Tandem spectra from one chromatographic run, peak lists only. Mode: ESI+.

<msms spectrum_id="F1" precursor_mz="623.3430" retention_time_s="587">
<Mz>223.0797 282.0844 283.2967 331.2268 351.0746 369.1072 370.0888 405.0218 423.1582 424.1176 425.1075 441.2125 442.1490 475.0161 477.1756 483.3659 495.2335 496.1668 551.1677 552.1859 553.2046 568.1924 569.2140 570.1883 587.1124 600.9923 604.1605 605.1479</Mz>
<i>0.056 0.040 0.040 0.055 0.118 0.312 0.078 0.053 1.000 0.134 0.053 0.151 0.040 0.048 0.304 0.045 0.484 0.275 0.685 0.307 0.101 0.050 0.648 0.087 0.057 0.096 0.046 0.202</i>
</msms>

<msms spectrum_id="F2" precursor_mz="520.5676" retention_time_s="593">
<Mz>184.0366 315.1248 365.1620 410.0909 501.1089 502.3243 503.3170 504.3119</Mz>
<i>0.490 0.046 0.051 0.115 0.031 1.000 0.338 0.039</i>
</msms>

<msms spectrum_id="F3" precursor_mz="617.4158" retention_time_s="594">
<Mz>271.0654 286.9486 287.9006 313.1925 331.1788 337.0222 365.0634 379.0877 380.9890 393.0302 395.1197 396.0649 397.0659 409.0970 410.0786 424.9603 427.0491 432.7756 471.0876 517.0980 563.1417 581.1977 582.1087 583.1611 598.1128 599.1694 600.1585 601.1755</Mz>
<i>0.038 0.449 0.036 0.052 0.078 0.057 0.071 0.038 0.059 0.166 0.070 0.039 0.045 0.176 0.044 0.053 0.222 0.042 0.036 0.047 0.084 0.377 0.151 0.042 0.111 1.000 0.460 0.077</i>
</msms>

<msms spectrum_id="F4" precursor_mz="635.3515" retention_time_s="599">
<Mz>191.1742 286.9863 331.2394 369.1179 393.0407 395.0275 397.0782 409.0682 411.0943 427.1067 489.1008 520.3425 533.2278 563.2100 564.2134 571.1744 572.1826 579.1562 581.1367 582.2095 597.1176 598.1666 599.1820 600.1720 615.1531 616.1948 617.1516 618.1682</Mz>
<i>0.058 0.175 0.051 0.035 0.044 0.033 0.050 0.076 0.089 0.124 0.034 0.038 0.035 0.091 0.062 0.193 0.078 0.057 0.249 0.084 0.124 0.064 0.652 0.215 0.414 0.246 1.000 0.241</i>
</msms>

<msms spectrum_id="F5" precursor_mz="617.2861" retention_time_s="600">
<Mz>287.0275 343.1901 393.1419 409.0654 410.0511 411.0792 425.0540 562.3746 563.1703 580.4137 581.2115 582.1674 597.2238 598.4257 599.3579 600.2028</Mz>
<i>0.089 0.037 0.039 0.040 0.045 0.062 0.061 0.058 0.046 0.283 0.178 0.044 0.185 1.000 0.516 0.169</i>
</msms>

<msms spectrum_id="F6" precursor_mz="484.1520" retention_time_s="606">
<Mz>153.0463 154.0392 162.0641 168.0053 180.0943 181.0883 196.0298 198.0970 199.0794 200.1389 210.0649 211.1228 256.9731 286.0009 287.0052 287.9762 442.1696 443.1008 464.0754 466.0846 467.1591</Mz>
<i>0.041 0.436 0.039 0.054 0.122 0.038 0.086 1.000 0.115 0.038 0.765 0.062 0.136 0.165 0.869 0.149 0.042 0.039 0.048 0.142 0.048</i>
</msms>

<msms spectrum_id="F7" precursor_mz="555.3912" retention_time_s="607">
<Mz>259.0240 301.1724 306.8055 306.9930 337.0203 369.1194 381.1032 386.1615 387.1780 397.3064 405.1238 414.4460 451.1395 467.1806 468.2408 494.4498 511.3053 512.2006 513.1257 519.1053 524.9133 527.0870 528.0169 536.2663 537.0586 538.0894 538.9828 547.3969</Mz>
<i>0.200 0.162 0.123 0.252 0.105 0.110 0.119 0.147 0.241 0.174 0.181 0.126 0.129 0.150 0.125 0.101 0.339 0.114 0.107 0.120 0.136 0.446 0.188 0.281 1.000 0.336 0.213 0.110</i>
</msms>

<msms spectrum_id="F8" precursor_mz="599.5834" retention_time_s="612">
<Mz>203.1653 335.0538 349.1030 353.0742 363.1146 379.0736 391.0458 393.0194 395.1465 411.0923 515.1926 523.1666 525.1520 535.1909 539.2314 541.1561 543.0983 545.2526 553.2065 554.1904 555.2357 563.1866 564.1743 565.1730 571.1945 581.1658 582.1639 583.0942</Mz>
<i>0.044 0.138 0.033 0.075 0.050 0.064 0.051 0.032 0.033 0.040 0.034 0.038 0.043 0.041 0.040 0.075 0.039 0.036 0.115 0.087 0.040 0.302 0.138 0.034 0.130 1.000 0.373 0.037</i>
</msms>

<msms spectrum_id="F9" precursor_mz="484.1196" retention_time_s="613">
<Mz>138.0589 150.0818 153.0756 153.9983 168.0839 180.0696 181.0276 196.0850 198.0310 199.0668 210.0714 211.0727 257.0139 285.9953 286.9927 287.9619 313.2932 329.1471 337.1135 349.1580 439.2591 440.0690 442.0408 454.2043 465.1624 466.0320 467.2612 476.0448</Mz>
<i>0.043 0.047 0.042 0.394 0.050 0.097 0.044 0.167 0.864 0.116 0.595 0.063 0.130 0.237 1.000 0.237 0.078 0.032 0.051 0.062 0.059 0.047 0.065 0.040 0.088 0.187 0.126 0.076</i>
</msms>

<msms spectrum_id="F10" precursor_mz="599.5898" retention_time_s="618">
<Mz>335.1006 351.0596 353.0428 363.0739 379.0797 381.0621 391.0493 393.0173 395.0665 413.0447 487.2914 497.0057 511.1213 523.2673 537.0964 539.2019 541.1216 553.2152 554.1134 555.3193 563.1567 564.1295 571.2125 572.2830 580.1449 581.1671 582.1226 583.1136</Mz>
<i>0.116 0.088 0.044 0.053 0.071 0.064 0.059 0.044 0.047 0.044 0.090 0.052 0.044 0.054 0.073 0.057 0.074 0.101 0.059 0.114 0.402 0.080 0.181 0.060 0.045 1.000 0.355 0.068</i>
</msms>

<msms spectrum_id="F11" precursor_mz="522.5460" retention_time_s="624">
<Mz>184.0166 185.0326 504.3323 505.3257 506.3183</Mz>
<i>1.000 0.085 0.831 0.229 0.058</i>
</msms>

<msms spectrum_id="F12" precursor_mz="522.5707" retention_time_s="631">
<Mz>184.0247 185.0291 301.0057 315.0743 316.0751 318.1308 377.1875 442.1612 503.2528 504.3232 505.2831 506.0757</Mz>
<i>0.849 0.069 0.038 0.137 0.040 0.031 0.057 0.092 0.099 1.000 0.364 0.031</i>
</msms>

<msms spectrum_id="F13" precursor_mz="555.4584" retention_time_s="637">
<Mz>203.0530 349.1020 361.1006 375.2597 397.2214 423.1519 425.1588 431.4594 451.0333 467.1607 485.1048 493.3007 495.0065 511.2061 512.0253 522.9474 524.0327 524.9779 527.0521 527.8080 529.0304 532.4922 535.9914 537.1766 538.1122 539.0159 539.2175 539.8978</Mz>
<i>0.171 0.181 0.334 0.414 0.194 0.277 0.277 0.242 0.307 0.261 0.253 0.426 0.264 1.000 0.271 0.256 0.327 0.152 0.261 0.166 0.152 0.192 0.285 0.238 0.471 0.365 0.173 0.286</i>
</msms>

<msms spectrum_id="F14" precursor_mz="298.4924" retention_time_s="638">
<Mz>113.0265 124.9907 141.0835 154.8960 158.0529 163.0842 189.0519 199.0528 207.1155 211.2404 218.1559 219.1469 225.0128 228.9676 230.2237 235.0842 237.1470 241.1488 247.1465 256.2718 257.1202 261.2095 262.1157 277.0538 278.1941 279.1524 280.9385 283.0372</Mz>
<i>0.304 0.305 0.327 0.142 0.197 0.841 0.167 0.716 0.295 0.209 0.355 0.348 0.191 0.203 0.263 0.140 0.502 1.000 0.242 0.171 0.515 0.279 0.301 0.365 0.239 0.711 0.250 0.632</i>
</msms>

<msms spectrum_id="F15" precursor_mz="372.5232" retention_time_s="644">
<Mz>116.1172 235.2405 265.1438 270.2428 281.1471 282.2206 283.1903 298.2406 299.3657 300.2540 301.3115 302.2404 310.3032 337.2115 354.3587 356.0044</Mz>
<i>0.814 0.048 0.056 0.062 0.047 0.260 0.139 0.032 0.041 1.000 0.235 0.040 0.034 0.031 0.456 0.048</i>
</msms>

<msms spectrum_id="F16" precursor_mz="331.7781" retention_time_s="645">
<Mz>121.1434 161.0378 167.1022 173.0246 177.1118 185.0806 187.1192 189.1791 191.1421 199.1522 201.1506 203.1275 221.0576 231.1559 235.1003 237.0738 239.1142 240.2464 251.1028 257.0742 267.1966 275.0804 277.3164 285.2090 295.1346 296.1538 313.1750 314.2050</Mz>
<i>0.059 0.053 0.042 0.044 0.044 0.067 0.090 0.164 0.093 0.036 0.057 0.039 0.073 0.043 0.043 0.047 0.051 0.191 0.035 0.035 0.076 0.060 0.037 0.039 0.784 0.215 1.000 0.119</i>
</msms>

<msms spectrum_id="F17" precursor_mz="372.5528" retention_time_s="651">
<Mz>116.1128 117.0867 227.1417 265.2494 266.2310 268.2768 269.1450 282.2559 283.1451 283.3001 284.1927 300.2357 301.2561 310.2682 335.2631 336.3192 353.2454 354.3610 355.3151</Mz>
<i>0.808 0.059 0.030 0.037 0.032 0.120 0.040 0.444 0.342 0.092 0.064 1.000 0.199 0.077 0.039 0.090 0.115 0.392 0.152</i>
</msms>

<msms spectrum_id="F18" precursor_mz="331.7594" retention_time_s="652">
<Mz>189.1746 191.1587 221.0772 240.2611 295.1775 296.1657 313.1642 314.1645</Mz>
<i>0.103 0.089 0.047 0.035 0.339 0.083 1.000 0.218</i>
</msms>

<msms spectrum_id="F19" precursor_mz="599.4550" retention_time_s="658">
<Mz>240.0338 273.0909 296.0192 303.9482 304.1133 311.0635 329.2414 381.0403 393.0026 405.2346 411.0850 411.3539 428.2732 449.1060 511.2357 514.1158 527.1095 539.2800 553.2872 555.2019 556.1439 580.2629 581.1580 581.3587 582.0042 583.1820 590.6157 597.3292</Mz>
<i>0.210 0.255 0.186 0.416 0.178 0.200 0.296 0.225 0.475 0.208 0.200 0.226 0.255 0.221 0.483 0.252 0.289 0.198 0.422 0.615 0.288 0.226 1.000 0.442 0.238 0.338 0.247 0.525</i>
</msms>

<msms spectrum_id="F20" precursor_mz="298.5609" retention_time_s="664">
<Mz>135.0840 154.8658 155.0944 158.9902 162.8034 177.0214 178.0216 183.0903 184.9905 206.9546 210.9453 224.2093 229.0534 250.2092 251.1156 253.0531 254.0844 260.2090 262.1153 268.9603 271.1467 279.1292 280.1778 295.2405</Mz>
<i>0.217 0.360 0.071 0.223 0.162 0.321 0.106 0.140 0.094 0.038 0.087 0.081 0.137 0.142 0.224 0.300 0.266 0.094 0.192 0.169 0.152 1.000 0.170 0.535</i>
</msms>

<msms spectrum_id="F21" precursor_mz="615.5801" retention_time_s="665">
<Mz>201.1996 273.0477 383.1739 391.0316 393.0347 397.0889 421.0336 422.1237 435.0094 453.0604 454.0369 479.0795 480.0483 481.0883 515.1630 533.0936 534.0843 541.0856 559.1050 561.2219 563.1200 573.1704 579.2182 580.1974 581.2133 597.2195 598.1419 599.1610</Mz>
<i>0.312 0.089 0.081 0.078 0.142 0.109 0.266 0.138 0.120 0.976 0.288 0.601 0.195 0.090 0.107 0.175 0.085 0.078 0.078 0.103 0.097 0.135 0.419 0.086 0.253 1.000 0.348 0.478</i>
</msms>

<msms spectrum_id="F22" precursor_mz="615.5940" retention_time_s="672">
<Mz>189.1786 201.1081 286.9535 323.0455 331.1908 337.0858 393.0280 397.0222 409.0291 410.9762 421.0225 427.1245 453.0552 479.1088 497.1588 533.1000 535.1465 539.2546 553.1354 563.0804 579.1323 579.3310 580.1466 581.1909 596.3918 597.2783 598.2035 599.1572</Mz>
<i>0.098 0.096 0.107 0.095 0.076 0.076 0.155 0.088 0.144 0.078 0.094 0.084 0.305 0.343 0.091 0.073 0.082 0.074 0.074 0.074 0.244 0.071 0.078 0.340 0.103 1.000 0.434 0.942</i>
</msms>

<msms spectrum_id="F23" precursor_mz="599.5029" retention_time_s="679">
<Mz>177.0204 221.0257 257.1211 283.1823 327.1318 327.6885 415.1875 416.1730 449.2331 467.1808 468.1349 493.2091 495.3527 511.2504 512.1954 537.1921 555.2189 556.2341 565.3225 579.0870 579.2832 581.1752 582.1675 583.3042 584.2400 584.4064 587.8828 597.3362</Mz>
<i>0.065 0.064 0.085 0.048 0.040 0.044 0.213 0.055 0.062 0.062 0.067 0.042 0.083 0.065 0.110 0.144 0.243 0.040 0.044 0.058 0.043 0.129 0.087 1.000 0.058 0.041 0.043 0.075</i>
</msms>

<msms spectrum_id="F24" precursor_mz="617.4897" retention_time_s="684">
<Mz>201.2023 203.1223 219.1753 313.1948 353.0380 379.0003 381.0441 391.0187 393.0457 397.0663 399.0196 409.1073 411.0894 415.0532 416.0548 427.0424 481.2534 554.1886 563.2086 564.2233 565.2333 581.2034 582.1738 583.1471 598.1351 599.1555 600.1058 601.2534</Mz>
<i>0.206 0.347 0.068 0.076 0.122 0.255 0.123 0.092 0.079 0.285 0.063 0.096 0.088 0.293 0.073 0.106 0.065 0.059 0.366 0.197 0.070 0.657 0.387 0.175 0.080 1.000 0.276 0.121</i>
</msms>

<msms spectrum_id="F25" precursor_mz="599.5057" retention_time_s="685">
<Mz>327.1256 356.9908 361.1434 363.0085 364.0556 377.1481 379.0363 409.1019 411.0670 415.1484 423.2093 445.3656 471.0635 488.9767 509.3582 511.1417 512.2926 520.8867 538.1879 555.2391 556.1904 557.2100 563.1932 564.1421 581.2089 582.1665 583.2066 583.9661</Mz>
<i>0.054 0.050 0.080 0.061 0.066 0.055 0.049 0.055 0.191 0.088 0.047 0.057 0.059 0.088 0.057 0.098 0.102 0.061 0.073 0.255 0.089 0.054 0.218 0.064 1.000 0.374 0.258 0.086</i>
</msms>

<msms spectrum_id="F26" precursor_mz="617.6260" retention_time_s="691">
<Mz>201.0848 203.1540 311.1101 353.0829 363.0241 379.0878 381.0646 391.0954 395.1266 397.0820 398.9425 411.0928 415.0740 427.0659 546.2095 555.2633 560.2101 563.1921 564.1523 571.0735 579.2552 581.1077 582.1603 598.1699 598.4139 599.1843 600.1766 601.2369</Mz>
<i>0.092 0.158 0.084 0.058 0.083 0.091 0.105 0.056 0.061 0.158 0.054 0.064 0.145 0.058 0.052 0.059 0.053 0.126 0.064 0.073 0.052 0.327 0.130 0.315 0.115 1.000 0.227 0.086</i>
</msms>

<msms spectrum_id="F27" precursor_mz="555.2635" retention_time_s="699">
<Mz>176.9948 182.9455 271.1271 283.1194 315.2497 371.1768 372.1956 381.0390 405.0746 427.1924 449.2090 455.2703 465.4274 467.2466 493.2671 509.1583 509.3866 511.2035 516.2727 521.6164 526.8904 535.2651 535.7473 536.2242 537.1649 538.0259 538.2016 539.1705</Mz>
<i>0.216 0.096 0.101 0.200 0.117 1.000 0.163 0.088 0.090 0.085 0.134 0.124 0.087 0.161 0.089 0.245 0.149 0.401 0.299 0.117 0.137 0.153 0.141 0.138 0.200 0.090 0.101 0.099</i>
</msms>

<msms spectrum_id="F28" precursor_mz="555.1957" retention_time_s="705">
<Mz>176.9904 199.0074 221.0735 270.7123 271.2204 283.2124 300.0431 315.2317 327.0844 353.0873 371.1446 372.1783 385.2472 456.1804 465.2940 467.0988 474.2720 493.2026 494.9907 511.1876 528.9766 531.6165 534.8336 535.2119 536.1829 537.2723 538.2094 545.4907</Mz>
<i>0.159 0.242 0.147 0.092 0.216 0.219 0.143 0.109 0.184 0.150 1.000 0.364 0.087 0.282 0.122 0.083 0.093 0.147 0.095 0.586 0.125 0.084 0.111 0.601 0.418 0.283 0.267 0.094</i>
</msms>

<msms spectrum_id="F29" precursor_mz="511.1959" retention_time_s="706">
<Mz>177.0321 183.0266 213.0986 283.1579 309.0614 315.0417 327.1508 327.7599 328.1221 335.1952 355.2525 361.1517 361.9210 377.2329 379.1815 411.2858 421.4759 430.1351 465.2411 466.1469 467.2049 468.1417 480.3706 489.2096 492.2611 493.2012 494.2280 495.2034</Mz>
<i>0.148 0.054 0.057 0.141 0.072 0.081 1.000 0.066 0.161 0.135 0.091 0.060 0.056 0.149 0.096 0.055 0.094 0.051 0.135 0.068 0.233 0.056 0.055 0.061 0.074 0.341 0.140 0.075</i>
</msms>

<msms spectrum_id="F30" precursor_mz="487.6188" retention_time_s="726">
<Mz>171.1156 261.1470 293.2085 306.2693 327.9907 399.3658 401.3656 410.0104 426.3342 428.1462 441.0854 441.3046 442.3343 443.2721 467.9897 469.0218 470.1125 471.0866 480.3030</Mz>
<i>0.359 0.206 0.134 0.104 0.561 0.251 0.222 0.042 0.323 0.330 0.301 0.941 0.381 1.000 0.045 0.227 0.051 0.345 0.554</i>
</msms>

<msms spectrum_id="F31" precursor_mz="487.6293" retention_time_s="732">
<Mz>214.9807 235.9610 267.2421 305.1136 319.1486 342.2721 362.0998 375.1539 388.3974 411.1482 425.3349 426.3990 427.4886 427.9893 435.0882 441.0111 441.2055 443.2162 445.1208 446.1674 460.9601 468.1566 469.2302 471.1342 476.1469 477.1290 478.4280 485.3020</Mz>
<i>0.396 0.398 0.315 0.872 0.434 0.300 0.364 0.254 0.297 0.333 0.336 0.395 0.247 0.249 0.283 0.545 0.676 0.423 0.249 0.469 0.252 0.393 1.000 0.372 0.531 0.410 0.370 0.559</i>
</msms>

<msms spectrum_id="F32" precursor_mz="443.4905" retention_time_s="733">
<Mz>189.1094 218.9948 220.0370 260.9632 265.1694 273.1212 287.1586 297.1550 299.1028 315.2017 335.1105 339.1189 365.3320 371.0822 393.2858 395.2393 397.2726 405.2825 406.1845 407.1386 408.1961 409.0536 423.2545 424.1755 424.4330 425.3420 427.2362 441.2412</Mz>
<i>0.097 0.082 0.145 0.125 0.110 0.082 0.105 0.133 0.086 0.105 0.114 0.119 0.141 0.135 0.124 0.129 0.097 0.272 0.144 0.088 0.143 0.094 1.000 0.141 0.327 0.322 0.126 0.150</i>
</msms>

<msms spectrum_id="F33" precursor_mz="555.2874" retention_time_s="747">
<Mz>178.0845 214.9343 285.0191 327.1775 371.1777 378.2599 383.2019 405.1315 419.1810 420.1556 421.1422 422.3588 423.1661 449.1664 467.2530 480.3201 495.1162 507.6144 511.1962 512.2203 513.2353 536.2546 537.1868 538.1552 538.4098 539.1587 539.3950 553.2168</Mz>
<i>0.054 0.053 0.159 0.055 0.064 0.061 0.054 0.139 1.000 0.339 0.112 0.068 0.096 0.068 0.134 0.061 0.052 0.075 0.320 0.171 0.061 0.095 0.067 0.084 0.056 0.092 0.067 0.089</i>
</msms>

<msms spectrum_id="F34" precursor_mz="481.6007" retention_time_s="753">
<Mz>355.1917 356.1787 403.1860 453.3653</Mz>
<i>1.000 0.240 0.048 0.368</i>
</msms>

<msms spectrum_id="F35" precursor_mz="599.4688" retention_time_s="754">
<Mz>311.2344 314.3121 326.2093 353.2716 360.9819 391.0814 408.9687 415.3285 432.3969 439.1352 461.2506 462.2256 467.2214 493.1320 498.0540 499.0981 511.3068 514.0696 537.1590 538.2535 552.2993 555.2565 556.2686 559.3292 566.2415 580.0303 581.3198 582.1940</Mz>
<i>0.204 0.157 0.128 0.137 0.149 0.142 0.180 0.123 0.119 0.317 0.261 0.323 0.121 0.178 0.136 0.143 0.198 0.149 0.181 0.140 0.166 1.000 0.231 0.219 0.169 0.257 0.758 0.248</i>
</msms>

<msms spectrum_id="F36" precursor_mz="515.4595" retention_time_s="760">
<Mz>239.0124 347.3012 350.1951 350.6841 395.2693 396.3200 411.3698 415.2621 435.3017 436.2666 437.3271 457.3424</Mz>
<i>0.032 0.041 0.255 0.047 1.000 0.277 0.031 0.041 0.267 0.047 0.034 0.042</i>
</msms>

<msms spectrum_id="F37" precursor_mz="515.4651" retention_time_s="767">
<Mz>334.2383 350.2365 395.2478 403.1826 411.2849 415.1896 416.2350 423.3811 425.2281 435.3278 436.3553 439.1776 441.2227 451.0833 452.3497 457.3366 469.3354 470.1248 470.3989 478.3354 485.2007 492.8245 496.3086 497.0550 497.2961 498.3946 499.0511 504.8969</Mz>
<i>0.033 0.102 0.160 0.035 0.037 0.038 0.031 0.031 0.037 1.000 0.129 0.073 0.051 0.033 0.045 0.075 0.091 0.033 0.040 0.035 0.058 0.032 0.049 0.072 0.105 0.034 0.033 0.031</i>
</msms>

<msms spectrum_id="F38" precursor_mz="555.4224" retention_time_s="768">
<Mz>220.9876 293.1683 299.1204 327.1479 350.9908 405.1495 419.1233 420.1292 440.2737 450.1850 468.1147 473.2635 474.2682 493.1779 509.2615 510.3424 511.2529 512.2664 519.2080 523.1193 532.7801 536.2718 537.2407 538.3737 544.3129 544.7597 545.1914 545.7919</Mz>
<i>0.312 0.161 0.150 0.364 0.202 0.162 0.525 0.319 0.189 0.398 0.164 0.725 0.390 0.340 0.262 0.164 0.994 0.331 0.162 0.178 0.149 0.277 0.795 0.381 1.000 0.609 0.275 0.333</i>
</msms>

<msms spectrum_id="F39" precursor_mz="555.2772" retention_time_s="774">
<Mz>177.0820 254.7124 327.1567 328.2306 511.2428 536.7487 537.3470 538.3264 539.3167</Mz>
<i>0.042 0.036 0.183 0.062 0.104 0.060 1.000 0.321 0.089</i>
</msms>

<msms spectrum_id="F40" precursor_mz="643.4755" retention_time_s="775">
<Mz>283.0663 316.9757 327.1543 343.1353 344.3358 407.9905 408.1974 415.2191 423.0358 435.2120 450.2414 493.1329 504.7407 511.4004 537.2518 538.3031 554.1158 554.7096 555.3006 557.2346 581.4719 599.2491 600.2790 601.2960 624.9850 625.3743 626.3779 627.3389</Mz>
<i>0.085 0.059 0.068 0.128 0.069 0.086 0.057 0.147 0.063 0.060 0.073 0.071 0.057 0.055 0.163 0.057 0.057 0.056 0.081 0.076 0.125 0.327 0.101 0.055 0.171 1.000 0.316 0.138</i>
</msms>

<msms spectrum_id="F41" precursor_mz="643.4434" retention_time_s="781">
<Mz>210.9413 221.0505 243.0659 309.0221 405.2668 408.3457 414.9062 415.2365 416.4046 443.0273 449.2611 467.1643 468.4217 493.1913 511.0303 511.2032 537.2232 555.2144 582.1326 598.1794 599.3009 601.2239 607.3246 624.9294 625.3334 626.4211 627.2342 641.2191</Mz>
<i>0.070 0.090 0.050 0.049 0.069 0.055 0.069 0.364 0.051 0.053 0.070 0.073 0.082 0.103 0.055 0.050 0.118 0.102 0.070 0.052 0.330 0.048 0.068 0.182 1.000 0.415 0.123 0.068</i>
</msms>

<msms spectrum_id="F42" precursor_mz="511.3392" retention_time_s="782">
<Mz>168.9285 177.1162 283.1757 449.2285 467.1744 468.1245 493.3314 494.3404 495.3056</Mz>
<i>0.031 0.052 0.061 0.053 0.141 0.035 1.000 0.274 0.034</i>
</msms>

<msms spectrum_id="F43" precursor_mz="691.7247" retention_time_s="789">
<Mz>481.2456 571.4059 572.4904 648.4630 669.3309 671.2450 671.5209 672.3155 687.3538 688.3211 689.3643</Mz>
<i>0.052 0.138 0.033 0.037 0.054 0.044 0.045 0.044 1.000 0.414 0.137</i>
</msms>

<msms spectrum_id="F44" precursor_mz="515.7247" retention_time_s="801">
<Mz>166.9591 199.0839 202.9576 247.0213 255.3025 299.1776 305.0267 306.1464 306.8976 349.1780 377.3029 442.2719 443.2408 447.3344 451.3027 471.4280 472.2585 485.0847 491.8366 497.4259 498.0524 498.3371 511.2091</Mz>
<i>0.182 0.298 0.094 0.222 0.232 0.273 0.376 0.186 0.287 0.265 0.333 0.591 0.193 0.501 0.194 0.267 1.000 0.751 0.248 0.145 0.063 0.249 0.380</i>
</msms>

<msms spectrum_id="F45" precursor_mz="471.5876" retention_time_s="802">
<Mz>171.1149 190.8969 237.0531 261.0530 300.2403 325.2092 337.2368 339.1139 345.1777 386.2093 392.2405 399.2094 401.2090 425.2905 427.3374 428.2716 428.7726 433.3652 441.1779 442.3658 451.2018 451.7404 454.9000 467.2487 468.1487</Mz>
<i>0.172 0.056 0.107 0.080 0.127 0.117 0.047 0.648 0.121 0.161 0.227 0.355 0.193 0.072 0.126 0.214 0.420 0.091 0.057 0.116 0.070 0.082 0.290 1.000 0.189</i>
</msms>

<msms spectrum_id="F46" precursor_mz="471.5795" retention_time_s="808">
<Mz>191.0727 206.0954 249.2717 287.2098 329.1135 339.0833 339.2220 362.1792 379.1842 379.7347 398.9913 399.7093 400.2725 406.2095 407.2781 408.3435 414.3031 421.2403 427.4417 429.2891 433.3751 436.8657 442.1897 442.8347 448.2518 452.2584 454.4243 467.2748</Mz>
<i>0.396 0.395 0.553 0.384 0.562 0.525 0.383 0.309 0.542 0.433 0.361 0.459 0.292 0.340 0.326 0.340 0.326 0.365 1.000 0.445 0.319 0.393 0.461 0.353 0.312 0.433 0.772 0.619</i>
</msms>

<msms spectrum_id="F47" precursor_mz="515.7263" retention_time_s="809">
<Mz>149.0532 184.9598 274.9593 308.3031 309.0772 321.9619 340.2016 352.9630 362.0901 379.2097 393.1181 396.3341 416.3352 430.1514 435.2746 437.3046 468.0521 479.3080 486.2406 495.9599 496.2227 497.3246 505.4282 507.2161 507.8083 511.2472 512.2434 513.2319</Mz>
<i>0.101 0.100 0.099 0.126 0.095 0.153 0.108 0.209 0.120 0.125 0.099 0.099 0.140 0.148 0.148 0.223 0.129 0.140 0.166 0.146 0.282 0.383 0.103 0.376 0.249 0.691 1.000 0.840</i>
</msms>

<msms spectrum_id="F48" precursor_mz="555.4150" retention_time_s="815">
<Mz>300.2669 327.1099 328.1407 335.1149 361.1141 362.3030 423.1646 438.1188 465.1780 468.4111 472.1805 510.3632 511.1148 511.3357 513.1794 514.9127 519.1429 533.8032 534.9822 535.2388 536.1792 536.9862 537.2990 537.4597 538.3047 539.3317 552.9799 553.2195</Mz>
<i>0.123 0.190 0.110 0.119 0.137 0.136 0.236 0.134 0.110 0.132 0.164 0.162 0.368 0.114 0.133 0.105 0.242 0.226 0.104 0.188 0.117 0.122 1.000 0.258 0.460 0.331 0.153 0.110</i>
</msms>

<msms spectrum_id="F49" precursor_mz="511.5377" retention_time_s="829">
<Mz>227.1466 256.2026 259.0820 283.2681 284.2677 287.0218 314.0220 321.0844 327.1160 356.2935 361.0623 406.1597 413.1888 414.2404 423.1985 427.2406 435.1892 449.2073 464.4120 465.1638 467.2529 471.0196 478.1713 491.1461 493.1216 493.3900 494.1717 495.3677</Mz>
<i>0.231 0.557 0.249 1.000 0.381 0.280 0.162 0.380 0.263 0.223 0.455 0.172 0.360 0.194 0.193 0.297 0.666 0.337 0.275 0.170 0.994 0.168 0.531 0.305 0.230 0.285 0.263 0.357</i>
</msms>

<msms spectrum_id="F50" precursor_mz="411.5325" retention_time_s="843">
<Mz>125.1595 139.0923 161.0361 173.0938 189.1340 191.0403 199.1431 225.1525 227.1311 231.1152 245.1670 251.2679 257.1236 267.1105 269.1454 270.1195 285.1603 286.1621 287.0948 288.1660 311.1933 323.1380 341.1864 342.2492 353.2010 393.2355 394.3030 395.2545</Mz>
<i>0.110 0.090 0.086 0.144 0.086 0.164 0.125 0.120 0.247 0.116 0.115 0.113 0.105 0.237 0.517 0.098 1.000 0.169 0.919 0.178 0.118 0.175 0.306 0.148 0.271 0.267 0.170 0.124</i>
</msms>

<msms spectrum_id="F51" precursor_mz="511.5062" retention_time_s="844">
<Mz>195.8342 213.1156 243.0219 253.1080 255.0946 256.1901 268.9593 283.2461 301.1466 343.0527 367.0844 379.1792 405.3120 406.2096 411.2405 412.4134 413.3103 421.3222 423.1546 427.2997 449.2513 467.2210 475.3103 489.3342 492.2209 493.3395 494.1535 496.1707</Mz>
<i>0.138 0.108 0.097 0.120 0.220 0.592 0.097 0.302 0.147 0.117 0.232 0.338 0.149 0.194 0.108 0.324 0.144 0.140 0.208 0.521 0.274 1.000 0.116 0.103 0.285 0.154 0.282 0.134</i>
</msms>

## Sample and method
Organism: Fungi
Instrument: amaZon X
Preparation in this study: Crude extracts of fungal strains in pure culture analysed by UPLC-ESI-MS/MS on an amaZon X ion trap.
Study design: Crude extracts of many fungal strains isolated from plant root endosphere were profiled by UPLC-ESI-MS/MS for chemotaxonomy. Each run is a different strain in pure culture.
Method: UPLC-ESI-MS/MS, amaZon X
Material: crude extract of pure fungal culture
Setting: root endosphere isolate
Project: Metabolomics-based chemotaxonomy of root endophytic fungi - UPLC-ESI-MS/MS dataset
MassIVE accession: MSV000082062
